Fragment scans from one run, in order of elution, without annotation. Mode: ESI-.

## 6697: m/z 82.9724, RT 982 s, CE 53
51.091|83.5
53.443|100.0
54.649|84.4

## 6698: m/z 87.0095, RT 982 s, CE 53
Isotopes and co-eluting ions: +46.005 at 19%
50.195|83.5
52.586|96.3
55.663|81.2
62.139|78.3
77.930|95.9
78.040|92.2
80.042|100.0

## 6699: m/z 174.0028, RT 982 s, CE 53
51.298|7.1
61.988|100.0
69.567|8.3
73.177|8.9
74.198|9.3
75.473|7.9
91.990|10.9
119.655|8.7
144.808|8.7

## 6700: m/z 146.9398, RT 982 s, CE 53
61.988|100.0

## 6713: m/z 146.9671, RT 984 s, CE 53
61.988|100.0

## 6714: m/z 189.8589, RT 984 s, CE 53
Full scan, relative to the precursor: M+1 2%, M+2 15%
59.079|1.4
61.988|100.0
74.977|1.7
143.866|58.0
161.877|44.6
189.860|7.0

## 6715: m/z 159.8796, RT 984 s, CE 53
56.911|16.8
61.988|100.0
141.870|58.7
159.880|54.2

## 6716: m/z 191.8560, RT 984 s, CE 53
54.305|8.6
54.838|7.8
61.988|100.0
68.392|9.3
80.632|10.2
87.361|8.6
139.744|11.5
145.864|50.9
163.874|37.3

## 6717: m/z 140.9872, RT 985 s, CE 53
50.915|86.8
59.503|89.1
66.777|100.0
70.890|86.9
71.384|89.9
96.431|96.0

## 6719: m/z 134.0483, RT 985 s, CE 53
62.904|36.6
86.685|41.4
89.304|50.1
107.038|100.0
134.049|90.4

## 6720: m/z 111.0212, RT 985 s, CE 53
52.081|66.8
52.114|50.6
59.979|52.9
60.297|49.6
70.331|65.1
91.992|100.0

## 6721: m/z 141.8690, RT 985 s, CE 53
50.407|78.8
52.559|94.8
55.509|79.0
76.284|74.7
77.501|82.4
82.056|74.3
91.992|100.0
106.054|94.8

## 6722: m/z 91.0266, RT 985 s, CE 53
54.666|79.3
68.509|79.0
73.150|100.0

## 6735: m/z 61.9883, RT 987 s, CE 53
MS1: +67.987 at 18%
61.988|100.0

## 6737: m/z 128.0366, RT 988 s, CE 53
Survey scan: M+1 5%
50.621|7.1
55.274|8.0
91.993|15.9
128.037|100.0

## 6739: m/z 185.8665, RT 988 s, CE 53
60.951|14.4
61.988|100.0
64.910|14.6
91.992|15.3
96.866|18.1
139.874|76.3
157.885|32.6

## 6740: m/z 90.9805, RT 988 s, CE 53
58.183|100.0
59.897|92.7
59.915|98.4
62.934|91.4
82.485|92.6

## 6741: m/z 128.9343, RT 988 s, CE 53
74.471|29.4
84.238|32.9
84.944|100.0
96.680|29.1
113.180|25.4

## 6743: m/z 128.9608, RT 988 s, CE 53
83.088|20.5
84.944|100.0
91.989|29.9
91.994|31.8

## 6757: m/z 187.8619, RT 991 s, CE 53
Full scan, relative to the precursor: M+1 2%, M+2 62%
61.988|100.0
91.995|1.7
115.023|1.0
141.869|66.9
159.880|44.8
187.862|6.6

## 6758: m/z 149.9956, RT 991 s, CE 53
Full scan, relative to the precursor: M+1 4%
66.037|32.9
91.991|100.0

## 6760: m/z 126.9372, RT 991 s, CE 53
56.046|12.7
59.042|10.6
82.947|100.0
91.989|27.4
91.994|19.4

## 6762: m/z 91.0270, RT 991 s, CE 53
55.343|80.1
69.769|97.0
80.514|100.0

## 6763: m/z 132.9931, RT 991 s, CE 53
52.932|19.9
68.996|100.0
102.909|23.5

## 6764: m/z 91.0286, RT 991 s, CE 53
57.709|88.9
66.547|90.3
77.048|100.0

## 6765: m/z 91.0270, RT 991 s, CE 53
50.798|84.4
58.484|100.0
64.922|84.0

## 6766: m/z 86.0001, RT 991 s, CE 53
52.318|25.8
52.407|28.1
54.952|25.4
70.533|25.6
78.346|28.8
86.001|100.0

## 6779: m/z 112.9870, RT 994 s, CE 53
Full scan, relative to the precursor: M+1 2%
50.008|1.6
50.432|1.3
60.358|1.6
68.996|100.0
74.232|1.6
76.375|1.7
112.987|3.7

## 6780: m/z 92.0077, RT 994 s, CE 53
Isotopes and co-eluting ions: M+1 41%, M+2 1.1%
70.434|80.3
79.433|82.0
84.436|100.0

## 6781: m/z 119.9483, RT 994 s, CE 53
51.613|4.3
53.546|3.5
61.500|3.8
61.988|100.0
63.460|4.2
74.343|4.2
80.607|4.0
118.077|4.2

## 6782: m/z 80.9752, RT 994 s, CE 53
59.183|100.0
68.570|86.0

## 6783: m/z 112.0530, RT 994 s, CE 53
57.586|16.5
58.993|17.5
68.843|16.0
91.990|29.1
92.648|17.7
112.053|100.0

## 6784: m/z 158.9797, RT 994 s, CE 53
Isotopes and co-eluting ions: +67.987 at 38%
51.616|49.2
80.438|54.5
83.011|57.3
84.317|54.5
84.409|61.8
102.990|100.0
103.699|57.2
130.985|69.3

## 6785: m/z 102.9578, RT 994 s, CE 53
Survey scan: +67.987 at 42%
59.014|100.0
60.711|76.2
61.383|93.5
67.595|87.2
70.808|81.6
71.141|87.0

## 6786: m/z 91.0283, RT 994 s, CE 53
60.178|100.0
64.631|84.3
69.223|84.2
72.804|88.8

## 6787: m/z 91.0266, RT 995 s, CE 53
55.159|89.2
79.804|93.7
86.702|100.0

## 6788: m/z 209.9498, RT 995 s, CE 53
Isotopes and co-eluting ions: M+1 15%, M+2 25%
50.803|8.5
55.551|9.4
61.988|100.0
63.308|8.4
80.415|10.1
91.990|18.7
126.505|9.7
138.802|11.6
171.752|12.2
175.773|10.9
190.210|11.4

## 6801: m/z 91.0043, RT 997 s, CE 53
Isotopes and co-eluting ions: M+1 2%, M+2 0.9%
57.199|84.1
59.548|86.5
61.848|100.0
71.502|93.0
78.556|97.2
80.457|96.6
85.187|98.7

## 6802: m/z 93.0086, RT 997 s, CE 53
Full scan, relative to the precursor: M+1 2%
53.143|57.8
79.844|75.1
86.701|80.3
93.011|100.0

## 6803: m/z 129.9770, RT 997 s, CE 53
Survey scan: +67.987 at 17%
58.290|2.1
61.988|100.0
62.308|1.9
70.520|2.2
73.487|1.9
84.319|1.9
88.389|2.1
88.506|2.2
91.991|4.4

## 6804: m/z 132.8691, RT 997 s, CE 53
57.051|10.1
68.996|70.3
74.052|11.5
80.063|11.4
132.869|100.0

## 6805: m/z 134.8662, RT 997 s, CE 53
65.015|29.9
89.025|20.9
91.993|18.9
92.026|66.5
130.998|12.9
134.867|100.0

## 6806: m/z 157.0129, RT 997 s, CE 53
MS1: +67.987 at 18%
62.799|42.0
67.139|34.6
70.751|35.1
89.025|100.0
122.632|45.0

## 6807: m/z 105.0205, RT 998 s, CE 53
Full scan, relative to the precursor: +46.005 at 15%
56.918|15.1
59.014|100.0
91.992|27.0
94.072|22.4

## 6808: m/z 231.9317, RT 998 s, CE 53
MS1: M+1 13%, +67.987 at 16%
52.898|9.5
61.988|100.0
72.020|9.8
91.991|11.8
99.927|14.5

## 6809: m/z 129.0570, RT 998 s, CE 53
59.925|26.9
84.944|100.0
91.991|60.5
111.092|30.0
129.056|35.7

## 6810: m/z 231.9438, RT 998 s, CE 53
56.972|7.3
61.988|100.0
91.993|18.0
99.927|18.7
127.952|9.6

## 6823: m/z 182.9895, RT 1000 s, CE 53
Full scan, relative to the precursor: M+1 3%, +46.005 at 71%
68.996|100.0
112.987|24.2

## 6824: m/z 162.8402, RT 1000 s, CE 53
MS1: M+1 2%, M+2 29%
51.702|1.7
61.988|9.3
74.380|2.0
81.476|2.2
82.303|2.6
97.646|3.2
103.511|2.2
140.281|2.2
162.841|100.0

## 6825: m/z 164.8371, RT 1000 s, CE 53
56.067|10.0
96.961|20.6
126.013|11.5
153.093|12.7
156.167|10.8
164.837|100.0

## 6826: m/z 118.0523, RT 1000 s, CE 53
64.071|22.6
72.010|29.3
74.025|100.0
118.052|33.4

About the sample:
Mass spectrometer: Thermo Q Exactive Orbitrap
Study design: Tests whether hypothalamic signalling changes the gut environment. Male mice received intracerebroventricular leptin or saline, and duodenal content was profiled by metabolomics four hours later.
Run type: blank
Study: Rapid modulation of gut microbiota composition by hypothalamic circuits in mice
